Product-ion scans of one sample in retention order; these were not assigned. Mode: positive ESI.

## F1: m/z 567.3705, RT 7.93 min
87.0481 (40), 108.0533 (30), 115.9665 (33), 123.1189 (32), 151.0932 (35), 194.0131 (42), 195.0212 (53), 222.1178 (42), 222.1891 (41), 233.1605 (43), 257.2066 (64), 258.2188 (33), 277.1772 (852), 278.1860 (34), 290.1918 (45), 291.1816 (40), 309.3359 (34), 315.9505 (41), 317.9413 (69), 319.2976 (32), 327.1565 (421), 328.1675 (69), 361.1264 (30), 361.1987 (104), 363.1599 (50), 366.2303 (48), 381.2108 (99), 422.9500 (38), 453.3625 (39), 457.0133 (30), 513.3834 (34), 523.1802 (39), 546.3831 (65), 547.2941 (30), 556.8364 (30), 567.3685 (999)

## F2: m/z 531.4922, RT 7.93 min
120.9895 (57), 123.1177 (220), 180.0960 (66), 187.1288 (57), 195.1334 (113), 220.1322 (48), 257.2082 (69), 289.1853 (40), 305.1384 (74), 316.0379 (50), 317.2174 (39), 364.2374 (37), 392.3584 (51), 393.1569 (49), 393.3304 (29), 424.3701 (67), 434.3771 (48), 440.3840 (76), 449.3924 (62), 450.2683 (23), 456.5016 (26), 457.1923 (40), 458.3911 (299), 459.1769 (38), 459.4154 (116), 460.4041 (78), 469.1286 (31), 472.1933 (50), 493.2831 (64), 515.3547 (62), 517.3536 (68), 529.2918 (38), 529.3669 (68), 529.4125 (95), 529.4905 (92), 531.4847 (999)

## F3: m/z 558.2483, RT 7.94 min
97.0620 (395), 123.1161 (435), 162.9045 (231), 185.0325 (311), 185.1190 (355), 228.1122 (249), 231.0741 (298), 251.0428 (298), 252.1651 (324), 260.0254 (741), 261.2564 (400), 285.0169 (577), 287.0314 (391), 289.9577 (253), 303.1850 (426), 304.0093 (724), 305.0114 (226), 317.0675 (329), 319.3102 (324), 332.0238 (253), 371.1630 (298), 373.3236 (284), 387.3371 (226), 420.3843 (342), 421.3860 (289), 459.4324 (338), 468.4571 (302), 486.3796 (364), 486.4294 (999), 487.4313 (453), 488.4392 (853), 499.1658 (244), 499.2132 (999), 521.1858 (435), 555.3298 (559), 555.5395 (320)

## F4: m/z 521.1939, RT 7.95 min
123.0888 (24), 123.1226 (38), 131.0491 (45), 137.0102 (35), 167.9898 (31), 173.1520 (24), 191.1072 (41), 201.0157 (30), 205.0812 (30), 208.0892 (24), 242.8451 (43), 261.1600 (25), 279.1060 (39), 280.1035 (30), 295.1978 (27), 307.0011 (51), 334.9960 (28), 335.9916 (27), 339.0548 (25), 369.2585 (25), 384.2342 (29), 385.2132 (24), 446.3874 (34), 459.2388 (25), 459.3161 (32), 479.2695 (31), 490.2245 (32), 496.8763 (25), 505.4237 (28), 506.4028 (33), 518.3364 (37), 519.3055 (59), 519.3397 (85), 519.4037 (25), 519.5074 (83), 521.1868 (999)

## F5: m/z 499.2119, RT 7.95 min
95.0905 (48), 134.0631 (54), 161.0934 (54), 163.1521 (53), 175.0447 (49), 176.0504 (40), 183.0503 (46), 187.0264 (140), 201.8659 (39), 204.0597 (57), 212.0387 (45), 214.0311 (42), 227.0417 (60), 258.0098 (81), 261.2053 (58), 268.0089 (43), 288.0100 (79), 304.0103 (999), 305.0168 (104), 306.0117 (101), 313.0101 (63), 313.1094 (50), 319.1148 (46), 331.0312 (65), 332.0224 (57), 391.2961 (44), 439.3368 (50), 441.2218 (53), 443.2997 (43), 457.3378 (40), 457.3723 (49), 472.1930 (126), 481.4055 (41), 497.3252 (85), 497.3741 (73), 499.2103 (74)

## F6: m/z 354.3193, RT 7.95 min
99.0526 (54), 103.0557 (85), 111.0582 (97), 113.1310 (89), 117.0859 (70), 123.1166 (95), 127.0919 (97), 131.0890 (101), 135.0846 (129), 149.0832 (71), 161.0893 (106), 177.0908 (83), 185.1547 (96), 213.1632 (77), 233.1975 (101), 246.2235 (18), 249.1855 (236), 265.1866 (40), 278.2143 (125), 309.3190 (110), 311.2076 (92), 312.3136 (35), 313.2876 (448), 314.3024 (202), 315.2855 (59), 320.3035 (106), 331.1115 (43), 331.3048 (851), 331.3745 (76), 332.3018 (291), 333.3042 (67), 334.1433 (65), 334.3149 (63), 334.9515 (20), 336.3213 (139), 354.3210 (999)

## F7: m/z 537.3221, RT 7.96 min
129.9931 (61), 167.0583 (111), 253.1449 (101), 253.8568 (37), 263.2043 (146), 270.0200 (109), 282.2797 (156), 283.2807 (93), 314.0545 (130), 334.1894 (126), 350.0769 (144), 353.3347 (77), 363.7933 (156), 395.3747 (130), 401.2667 (107), 405.2254 (47), 407.9920 (128), 435.1133 (148), 477.0118 (111), 497.2300 (107), 520.2635 (128), 534.3445 (140), 534.4012 (97), 534.5000 (182), 534.5327 (186), 535.1163 (115), 535.2421 (124), 535.3598 (152), 535.4300 (280), 537.3219 (999)

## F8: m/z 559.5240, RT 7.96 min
85.1031 (54), 102.9861 (32), 120.9949 (32), 123.1143 (161), 138.0984 (39), 139.1468 (38), 159.1136 (42), 163.0813 (37), 163.1120 (32), 163.1499 (35), 177.0887 (49), 178.0954 (39), 179.1789 (30), 193.0127 (32), 271.2309 (49), 287.2684 (32), 289.1887 (40), 331.1392 (36), 364.3167 (35), 379.2126 (102), 392.2750 (30), 403.2317 (39), 421.3960 (38), 423.3142 (37), 433.0399 (44), 449.3294 (37), 458.4207 (32), 486.4291 (307), 487.4318 (103), 488.4407 (58), 513.3740 (46), 517.3432 (41), 545.3352 (41), 545.4048 (40), 556.4645 (45), 559.5226 (999)

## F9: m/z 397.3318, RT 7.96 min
115.9621 (286), 137.1787 (46), 139.1527 (452), 186.9240 (203), 193.0883 (278), 269.1873 (191), 269.2418 (174), 323.2320 (406), 331.3372 (220), 333.1740 (199), 334.1705 (431), 337.2424 (265), 338.2720 (203), 339.2422 (191), 350.2716 (278), 361.2308 (282), 374.2173 (178), 380.3924 (199), 382.1350 (381), 383.0812 (95), 385.6729 (158), 395.2994 (999)

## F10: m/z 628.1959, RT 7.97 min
149.0436 (65), 167.0545 (64), 207.0334 (87), 208.0345 (34), 223.0631 (398), 224.0649 (161), 225.0441 (160), 265.0182 (61), 266.9969 (283), 267.9968 (91), 268.9793 (53), 281.0497 (214), 285.0074 (193), 285.0426 (32), 286.0127 (45), 297.0826 (118), 298.0825 (105), 299.0587 (229), 301.0599 (40), 341.0158 (165), 343.0132 (47), 355.0697 (827), 356.0681 (242), 357.0703 (113), 359.0374 (58), 360.0259 (63), 371.1020 (999), 372.1039 (289), 373.1007 (257), 374.0855 (75), 429.0903 (89), 445.1213 (184), 446.1209 (140), 447.1216 (39), 568.4205 (35), 569.3773 (49)

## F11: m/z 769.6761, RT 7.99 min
125.0836 (90), 163.0593 (87), 166.9796 (83), 179.0032 (203), 180.0009 (70), 180.9825 (78), 189.0091 (120), 196.9704 (75), 214.9806 (67), 228.1450 (81), 228.9983 (172), 256.1332 (78), 263.0862 (97), 265.0702 (71), 282.1009 (75), 345.9749 (70), 365.1310 (68), 393.2978 (84), 409.3257 (69), 417.1550 (70), 435.2757 (188), 436.2889 (75), 437.2450 (82), 439.2949 (71), 450.3698 (75), 463.2715 (103), 472.3370 (72), 492.2788 (79), 526.2634 (112), 556.2324 (98), 569.3779 (89), 596.9194 (69), 637.1761 (69), 698.5136 (106), 766.3855 (91), 769.6753 (999)

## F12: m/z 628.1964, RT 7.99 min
167.0577 (38), 207.0296 (86), 208.0341 (53), 223.0633 (381), 224.0640 (119), 225.0497 (64), 227.0317 (35), 241.0745 (37), 266.9952 (165), 268.0005 (40), 268.9937 (36), 281.0539 (166), 282.0570 (35), 285.0086 (125), 287.0097 (39), 297.0867 (134), 298.0845 (40), 299.0619 (152), 300.0605 (48), 341.0164 (115), 355.0685 (480), 356.0683 (175), 357.0645 (134), 358.0653 (38), 360.0347 (40), 361.0370 (43), 371.1005 (999), 372.1016 (370), 373.0966 (148), 389.1075 (38), 429.0881 (40), 445.1143 (200), 446.1283 (85), 447.1165 (48), 595.4175 (32), 625.4243 (32)

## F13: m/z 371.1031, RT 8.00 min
118.0398 (158), 149.1307 (117), 159.0476 (121), 207.0323 (79), 221.0577 (121), 239.2300 (135), 241.0555 (80), 250.9693 (120), 251.1984 (108), 258.9647 (75), 266.9848 (108), 281.1176 (79), 285.0059 (68), 331.3062 (94), 339.0384 (100), 353.3254 (54), 354.3248 (83), 355.0709 (999), 355.2953 (220), 355.7538 (70), 356.0702 (307), 357.0673 (178), 358.0662 (72), 368.4210 (317), 369.3214 (106), 369.3891 (117), 369.4266 (992), 371.0980 (326)

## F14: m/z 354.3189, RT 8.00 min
87.0219 (74), 95.0844 (46), 99.0619 (47), 101.0425 (33), 102.0398 (46), 111.1187 (69), 113.1352 (90), 117.0710 (69), 118.0741 (49), 123.0805 (38), 127.0792 (46), 128.0484 (57), 129.0748 (62), 131.0907 (72), 139.1454 (61), 148.0831 (40), 161.0947 (86), 249.1937 (173), 251.8439 (33), 293.2796 (47), 311.2837 (31), 313.2929 (121), 314.2897 (93), 315.0084 (9), 315.0863 (14), 315.2207 (52), 329.3188 (39), 331.3014 (654), 332.3104 (135), 333.2748 (61), 337.2198 (61), 349.1840 (44), 354.3170 (999)

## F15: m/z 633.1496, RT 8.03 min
103.0752 (111), 117.0854 (159), 118.0866 (286), 125.0679 (33), 151.0420 (129), 177.8713 (38), 209.0226 (103), 223.0464 (56), 257.2194 (154), 277.1459 (81), 347.1318 (105), 358.0703 (137), 359.0182 (111), 363.2729 (44), 371.0967 (111), 373.0763 (106), 373.1084 (275), 374.0873 (73), 374.1615 (78), 375.0994 (102), 377.2320 (138), 418.2946 (60), 429.2725 (78), 443.3024 (75), 467.3442 (95), 491.3316 (62), 516.4790 (114), 559.1279 (65), 560.4431 (125), 575.3038 (73), 591.1723 (92), 609.2045 (95), 615.4283 (65), 630.4706 (124), 631.3979 (98), 633.1440 (999)

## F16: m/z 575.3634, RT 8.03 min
139.1148 (15), 154.0719 (18), 197.0348 (43), 257.2177 (16), 273.0623 (15), 276.1986 (15), 291.0790 (125), 292.9494 (16), 331.1748 (15), 347.1464 (45), 348.1417 (51), 385.2040 (25), 401.2573 (14), 403.2069 (160), 404.2040 (50), 406.8031 (17), 417.2162 (16), 434.4003 (16), 441.2614 (16), 459.2635 (161), 460.2699 (33), 473.2672 (18), 500.4440 (21), 501.4507 (24), 502.4590 (20), 515.2271 (14), 515.3279 (409), 516.3290 (156), 517.3440 (18), 537.3094 (999), 537.4540 (17), 538.3110 (94), 572.3787 (14), 572.5351 (34), 573.4595 (18), 573.5352 (220)

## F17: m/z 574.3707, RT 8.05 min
81.0787 (164), 101.0678 (129), 123.1155 (360), 124.0890 (162), 163.0778 (131), 195.0310 (127), 242.1136 (145), 257.1976 (123), 265.2290 (146), 291.0449 (135), 291.0728 (386), 292.0766 (146), 293.0829 (143), 347.1389 (654), 348.1432 (222), 403.2076 (999), 404.2048 (584), 405.2114 (149), 441.2662 (124), 459.2675 (458), 460.2649 (214), 473.2789 (165), 500.4531 (195), 501.4487 (132), 511.2906 (154), 515.3226 (971), 516.3297 (554), 517.3455 (208), 529.3395 (148), 530.4438 (195), 537.3110 (760), 544.3297 (123), 571.3801 (157), 572.3622 (165), 572.5051 (168), 572.5318 (148)

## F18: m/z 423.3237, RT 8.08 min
109.0915 (102), 135.1211 (52), 155.0106 (51), 158.0093 (87), 158.9961 (125), 163.1184 (67), 172.0063 (77), 172.9883 (155), 174.0204 (71), 175.0063 (63), 175.1521 (53), 183.0198 (59), 189.0143 (66), 199.0038 (67), 199.0239 (140), 213.0274 (53), 219.2201 (70), 245.1920 (60), 341.1974 (260), 342.1927 (58), 359.2071 (281), 360.1990 (81), 361.1923 (77), 377.2235 (119), 381.2762 (59), 382.2102 (136), 383.2908 (54), 383.3416 (93), 384.2163 (120), 395.2294 (70), 400.2407 (106), 401.2352 (88), 402.2278 (54), 404.2958 (53), 421.3287 (63), 423.3217 (999)

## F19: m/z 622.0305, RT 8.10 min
123.0835 (24), 184.0682 (24), 226.2163 (21), 243.2059 (23), 289.9552 (23), 293.1287 (22), 331.0772 (23), 340.1956 (27), 349.9723 (22), 351.9578 (39), 379.2533 (23), 387.1833 (21), 395.9761 (30), 425.2354 (28), 434.9615 (24), 435.2477 (31), 437.3021 (23), 443.2632 (23), 444.2906 (27), 455.9824 (38), 461.2999 (21), 475.9921 (37), 476.0280 (25), 478.0058 (24), 514.3876 (26), 540.0196 (37), 540.3309 (28), 541.0045 (21), 558.0137 (54), 619.3441 (25), 619.4283 (32), 619.4641 (45), 619.5497 (178), 620.3863 (26), 620.4466 (42), 622.0310 (999)

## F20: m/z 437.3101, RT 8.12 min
109.1014 (449), 123.1100 (280), 124.0407 (400), 165.1622 (462), 169.1295 (444), 174.8093 (107), 184.9963 (218), 205.1451 (426), 208.2335 (324), 213.1696 (449), 234.2815 (76), 235.1123 (355), 255.1525 (271), 281.2018 (258), 284.0632 (306), 306.2291 (249), 307.2640 (293), 312.1796 (844), 313.1391 (262), 313.1713 (258), 314.1619 (235), 329.1691 (351), 337.1966 (244), 356.2270 (271), 379.1605 (280), 397.3099 (249), 399.3086 (182), 415.2986 (209), 417.2734 (227), 417.3807 (342), 417.4200 (275), 421.2351 (227), 421.4073 (235), 430.4744 (120), 435.2830 (999), 435.3428 (844)

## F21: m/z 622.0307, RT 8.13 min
101.0589 (41), 124.0848 (29), 153.0525 (47), 158.9674 (29), 199.1127 (28), 208.0913 (29), 228.9077 (50), 255.0121 (49), 265.1742 (31), 269.9490 (40), 280.0867 (46), 289.9162 (36), 293.2308 (42), 311.2927 (32), 312.9322 (30), 336.2138 (39), 356.2968 (42), 373.9584 (34), 404.3524 (33), 456.0126 (38), 460.7227 (37), 466.4296 (33), 476.4187 (37), 478.0051 (40), 497.2852 (34), 535.3522 (28), 540.0114 (42), 545.3928 (37), 561.3790 (29), 618.4662 (28), 619.0749 (31), 619.4213 (49), 619.4894 (72), 620.2496 (37), 620.4612 (67), 622.0270 (999)

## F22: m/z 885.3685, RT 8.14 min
117.0910 (49), 119.0870 (61), 155.0351 (45), 184.0682 (97), 209.1476 (53), 235.0379 (56), 307.1972 (49), 312.1756 (58), 315.1162 (54), 377.0508 (117), 429.2881 (63), 438.1971 (51), 443.3162 (49), 453.0909 (47), 473.2873 (50), 473.3300 (45), 475.3783 (56), 493.1227 (58), 497.3163 (94), 514.2710 (61), 516.3606 (64), 519.3617 (57), 585.3744 (48), 587.3828 (50), 611.2054 (54), 649.2178 (91), 650.2103 (122), 689.2466 (119), 690.2438 (76), 767.2809 (196), 768.2929 (122), 777.6057 (56), 807.3452 (155), 808.3280 (118), 809.3241 (99), 885.3633 (999)

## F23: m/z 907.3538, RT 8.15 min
149.0994 (812), 225.0803 (365), 408.3170 (390), 412.3025 (568), 416.1454 (479), 418.3251 (422), 427.3253 (528), 432.2410 (390), 433.2981 (512), 440.3943 (577), 449.3634 (447), 464.3782 (536), 495.3262 (739), 496.3697 (455), 497.3457 (268), 517.3354 (349), 519.3931 (365), 534.3086 (455), 535.3106 (999), 537.2962 (325), 563.3540 (365), 585.3670 (431), 591.8497 (552), 599.0225 (617), 599.2421 (487), 601.4919 (707), 692.3251 (698), 714.4149 (520), 738.6085 (536), 841.9473 (317), 877.9838 (276), 881.1584 (812), 888.6447 (609), 892.8091 (390), 904.4786 (349), 904.5847 (341)

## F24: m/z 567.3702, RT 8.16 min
90.9741 (49), 121.1017 (57), 122.9937 (40), 233.1381 (45), 261.2625 (46), 277.1777 (544), 278.1841 (125), 279.1966 (52), 280.2004 (69), 289.1636 (50), 307.1902 (45), 313.1831 (144), 321.1187 (39), 326.1494 (41), 327.1622 (247), 327.2067 (54), 328.1438 (40), 328.1750 (34), 329.1847 (41), 335.3274 (35), 357.0989 (42), 379.1905 (34), 380.2199 (103), 381.1610 (46), 385.2006 (41), 413.2811 (49), 416.2286 (41), 431.3146 (39), 436.0918 (38), 439.2946 (34), 512.2930 (34), 527.2668 (36), 549.4101 (63), 549.4481 (37), 565.3969 (43), 567.3670 (999)

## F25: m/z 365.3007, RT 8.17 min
111.0682 (119), 111.1184 (54), 151.1431 (54), 170.2047 (140), 173.0902 (137), 179.1397 (105), 186.9901 (69), 195.1388 (53), 198.1586 (86), 205.2019 (84), 225.1230 (43), 228.1219 (32), 231.2165 (91), 248.3050 (38), 281.1049 (79), 308.1978 (32), 331.1891 (67), 346.3085 (117), 346.3541 (72), 347.2833 (82), 349.3076 (45), 349.3428 (67), 363.1951 (73), 363.2830 (268), 365.3006 (999)

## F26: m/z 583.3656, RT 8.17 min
171.1172 (76), 183.1731 (62), 210.0541 (67), 227.1245 (90), 252.1874 (45), 282.2830 (48), 283.0526 (51), 297.0674 (48), 297.2244 (45), 298.2607 (42), 324.9864 (53), 346.1613 (27), 354.2939 (61), 379.1685 (70), 379.2182 (35), 392.9958 (50), 397.3258 (40), 402.2009 (54), 413.2185 (17), 415.1757 (95), 429.1778 (32), 454.3028 (45), 455.4281 (58), 465.2476 (56), 482.2803 (61), 492.0018 (52), 497.2916 (77), 503.2032 (60), 519.3361 (47), 527.2983 (76), 546.3898 (67), 565.3279 (33), 580.3395 (51), 580.8713 (39), 581.3969 (43), 583.3631 (999)

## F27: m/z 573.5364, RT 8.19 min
96.0872 (41), 101.0696 (109), 101.0906 (33), 102.0744 (34), 183.1160 (41), 224.1706 (34), 277.2146 (33), 279.1959 (44), 280.1989 (68), 311.2933 (30), 329.1649 (44), 345.1645 (25), 350.1595 (49), 367.9291 (37), 403.1559 (39), 413.2630 (39), 417.2188 (75), 434.3949 (44), 435.4080 (25), 436.4373 (39), 470.4267 (29), 495.3010 (86), 498.4231 (50), 499.4459 (38), 500.4477 (152), 501.4509 (109), 503.7396 (33), 513.3455 (26), 527.9753 (42), 529.3560 (60), 553.5103 (26), 556.5080 (41), 571.2383 (29), 571.3911 (81), 571.5184 (43), 573.5353 (999)

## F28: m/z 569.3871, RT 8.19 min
123.1234 (82), 139.1186 (55), 249.2170 (62), 257.2125 (70), 258.9970 (73), 265.0220 (57), 277.1758 (90), 279.1954 (239), 280.1987 (88), 294.0365 (52), 313.1808 (68), 316.2533 (47), 325.1440 (56), 327.1624 (82), 329.1732 (175), 330.1779 (98), 331.2907 (49), 361.1944 (67), 371.2673 (40), 379.3016 (52), 403.0003 (73), 403.3802 (74), 411.3259 (45), 437.3062 (71), 467.3375 (83), 474.3307 (39), 497.2501 (41), 498.4179 (67), 508.2831 (77), 511.3630 (39), 550.4188 (79), 551.3846 (38), 567.2972 (40), 567.3730 (105), 567.5545 (120), 569.3856 (999)

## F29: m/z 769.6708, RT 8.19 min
164.9839 (90), 165.9848 (41), 179.0035 (318), 180.0027 (91), 180.9760 (88), 181.0008 (63), 181.9906 (36), 194.9985 (105), 197.0140 (56), 198.9891 (133), 207.1366 (35), 210.9928 (88), 211.9944 (35), 213.0089 (104), 214.9861 (41), 220.0281 (39), 228.9960 (106), 249.0789 (41), 252.0485 (40), 254.0092 (32), 267.0927 (73), 393.3017 (110), 394.2971 (70), 397.3083 (63), 399.3230 (40), 409.2873 (38), 413.2650 (59), 413.2888 (41), 435.2905 (69), 445.2485 (36), 449.3106 (39), 482.3330 (39), 553.2522 (32), 569.3850 (40), 625.8245 (35), 769.6800 (999)

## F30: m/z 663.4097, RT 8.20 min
101.0726 (107), 188.1217 (141), 189.1092 (54), 190.0962 (71), 193.0939 (98), 219.1686 (50), 221.1360 (87), 242.9957 (55), 273.1432 (64), 319.1599 (86), 325.3303 (72), 333.1653 (89), 339.4186 (106), 407.2597 (86), 413.2656 (88), 449.1907 (76), 453.1475 (81), 455.3097 (64), 464.2558 (121), 473.3062 (95), 477.1050 (51), 495.2870 (64), 496.2917 (63), 497.3122 (94), 534.2851 (57), 569.3704 (54), 577.4991 (56), 597.3936 (54), 605.3594 (70), 607.3344 (83), 608.1465 (91), 608.3828 (62), 643.5886 (134), 661.4092 (56), 661.5016 (184), 663.4091 (999)

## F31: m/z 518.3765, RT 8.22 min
101.0704 (21), 135.1161 (15), 221.0847 (17), 229.0945 (21), 249.0700 (215), 250.0716 (42), 277.1252 (26), 299.0683 (14), 305.1301 (256), 306.1317 (19), 308.1871 (15), 333.0446 (14), 361.1926 (754), 362.1955 (158), 369.0594 (17), 379.2779 (16), 417.2544 (321), 418.2595 (71), 420.2213 (22), 443.1747 (31), 473.2530 (15), 473.3168 (999), 473.5321 (14), 474.3207 (257), 474.3763 (17), 475.3369 (39), 476.3084 (16), 477.1120 (17), 479.3500 (18), 481.3854 (26), 499.1025 (16), 499.2504 (18), 500.2423 (21), 515.3516 (16), 516.3568 (18), 518.3758 (339)

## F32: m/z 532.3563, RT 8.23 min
120.9939 (25), 216.1653 (12), 249.0661 (365), 250.0672 (17), 289.0978 (42), 291.0952 (15), 305.1299 (385), 306.1364 (70), 307.1370 (22), 307.1816 (12), 345.1591 (29), 361.1925 (797), 362.1978 (219), 363.1985 (22), 363.2269 (13), 393.2902 (21), 401.2252 (74), 402.2326 (23), 417.2543 (416), 418.2579 (87), 427.9904 (15), 433.2523 (17), 457.2852 (150), 458.2823 (13), 467.2993 (14), 473.3180 (999), 474.2639 (12), 474.3194 (288), 475.3242 (47), 490.3286 (13), 495.3004 (128), 513.3461 (87), 514.3102 (13), 514.3598 (22), 530.3523 (13), 532.3561 (35)

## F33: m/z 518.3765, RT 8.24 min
123.1198 (44), 190.8927 (35), 218.1265 (35), 223.0592 (39), 224.0680 (37), 238.9709 (39), 249.0707 (175), 250.0704 (34), 299.0616 (48), 303.8407 (41), 305.1311 (146), 306.1351 (101), 306.3193 (38), 331.1416 (38), 361.1947 (528), 362.2030 (117), 375.3031 (39), 380.3515 (37), 404.2067 (33), 417.2551 (402), 418.2600 (66), 419.2722 (45), 427.1696 (49), 429.1761 (34), 443.1715 (59), 446.4027 (34), 458.2786 (39), 473.3199 (999), 473.3826 (40), 474.3224 (166), 475.3276 (37), 499.2426 (56), 515.3297 (112), 515.3914 (61), 516.3439 (183), 518.3802 (257)

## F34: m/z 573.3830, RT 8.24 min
97.0729 (78), 101.0708 (999), 102.0702 (72), 123.1182 (366), 152.1050 (62), 163.0509 (75), 163.0757 (120), 177.0212 (65), 188.0371 (68), 206.8772 (63), 227.1591 (69), 238.1767 (59), 257.9673 (68), 293.1759 (87), 317.1781 (59), 390.3549 (70), 401.2212 (163), 419.1892 (65), 432.3859 (93), 434.3918 (74), 434.4185 (65), 435.3896 (166), 457.2955 (86), 473.3100 (74), 487.3295 (60), 495.3148 (73), 498.4211 (68), 500.4446 (626), 501.4473 (179), 502.4610 (99), 521.2884 (59), 529.3586 (58), 529.3925 (92), 571.3936 (58), 571.4617 (69), 571.5214 (366)

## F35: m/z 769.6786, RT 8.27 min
162.9740 (46), 164.9861 (109), 165.9850 (71), 179.0009 (400), 179.9984 (105), 180.9832 (167), 194.9934 (170), 195.9986 (42), 196.9617 (33), 196.9821 (37), 197.0110 (87), 199.0070 (43), 210.9862 (67), 213.0044 (114), 214.9857 (55), 225.0481 (36), 229.0007 (105), 242.9729 (36), 249.0791 (81), 250.0828 (65), 267.1031 (66), 281.1055 (51), 291.2166 (52), 317.0678 (31), 353.3588 (31), 415.1564 (37), 418.2778 (46), 431.1694 (96), 449.2761 (34), 451.1773 (33), 480.2364 (37), 487.1398 (31), 517.3446 (36), 686.4563 (40), 687.5430 (33), 769.6760 (999)

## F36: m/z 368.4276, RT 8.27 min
83.0871 (52), 111.1196 (67), 137.1304 (69), 165.1286 (80), 183.1410 (45), 201.1510 (46), 301.2094 (37), 309.2776 (43), 324.3189 (43), 326.2925 (31), 327.3179 (48), 331.3439 (33), 333.3534 (33), 348.3351 (42), 349.2744 (50), 349.3451 (50), 350.3134 (50), 350.3336 (42), 368.4258 (999)

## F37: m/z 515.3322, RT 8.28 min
120.9942 (30), 137.1394 (44), 165.0935 (25), 166.1378 (39), 195.0835 (26), 195.1420 (47), 197.0419 (32), 218.1735 (45), 220.1797 (26), 235.0525 (217), 241.1237 (41), 250.1939 (43), 258.9789 (46), 269.1260 (36), 273.1545 (64), 291.1184 (156), 292.1221 (35), 293.1679 (42), 313.2608 (26), 329.1728 (26), 347.1793 (286), 372.2798 (30), 385.2958 (30), 403.2430 (124), 433.3936 (26), 445.2415 (39), 446.2780 (33), 459.2655 (28), 459.3012 (330), 469.3500 (31), 471.3229 (32), 473.3784 (35), 495.3748 (74), 512.3768 (30), 513.3958 (112), 515.3367 (999)

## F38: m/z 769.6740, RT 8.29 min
164.9846 (100), 176.9836 (43), 178.9992 (241), 180.0020 (143), 180.9990 (42), 194.9948 (56), 195.9925 (44), 197.0101 (128), 199.9715 (66), 200.9863 (44), 214.9834 (63), 215.9836 (53), 229.0051 (94), 229.9963 (46), 237.0460 (51), 263.0984 (98), 264.1001 (44), 265.0771 (42), 267.0891 (104), 268.0921 (62), 283.0901 (52), 343.1310 (56), 367.3141 (77), 401.1263 (54), 402.1438 (51), 416.1250 (53), 417.1615 (52), 431.1857 (782), 432.1824 (241), 434.1928 (52), 435.2870 (70), 459.3060 (70), 520.3647 (45), 553.0759 (45), 569.2862 (45), 769.6771 (999)

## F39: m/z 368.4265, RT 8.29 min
95.0867 (88), 107.0852 (88), 122.1034 (64), 127.1501 (68), 136.1220 (67), 137.1284 (43), 141.0946 (24), 149.1310 (38), 183.1385 (60), 199.1110 (38), 201.1812 (18), 245.2218 (67), 278.2180 (47), 282.1375 (79), 299.2709 (60), 308.0951 (87), 316.2782 (22), 327.2803 (56), 327.3337 (66), 366.0796 (18), 368.4256 (999)

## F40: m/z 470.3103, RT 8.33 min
95.0865 (21), 104.0604 (23), 105.0678 (17), 106.0721 (19), 111.0788 (26), 111.1192 (29), 139.0196 (55), 140.0795 (20), 151.0217 (41), 152.0511 (28), 153.0130 (21), 167.0149 (95), 168.0269 (22), 169.0461 (22), 177.0760 (29), 177.1673 (19), 184.0376 (36), 195.1369 (55), 196.1355 (29), 197.1077 (21), 206.0453 (18), 215.1838 (23), 223.2376 (18), 255.1649 (40), 256.0987 (21), 261.1731 (25), 265.2547 (35), 284.2995 (17), 308.2596 (19), 385.2451 (18), 386.3348 (18), 417.2699 (19), 423.3426 (108), 451.3023 (34), 468.4055 (653), 470.3161 (999)

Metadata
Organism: Homo sapiens
Acquired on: maXis
Method: C18 reverse phase, ESI positive, maXis
Extract: methanol-water (4:1)
Material: saliva
Dentition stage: Mixed
Clinical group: healthy, caries free
Project: Children Saliva
Accession: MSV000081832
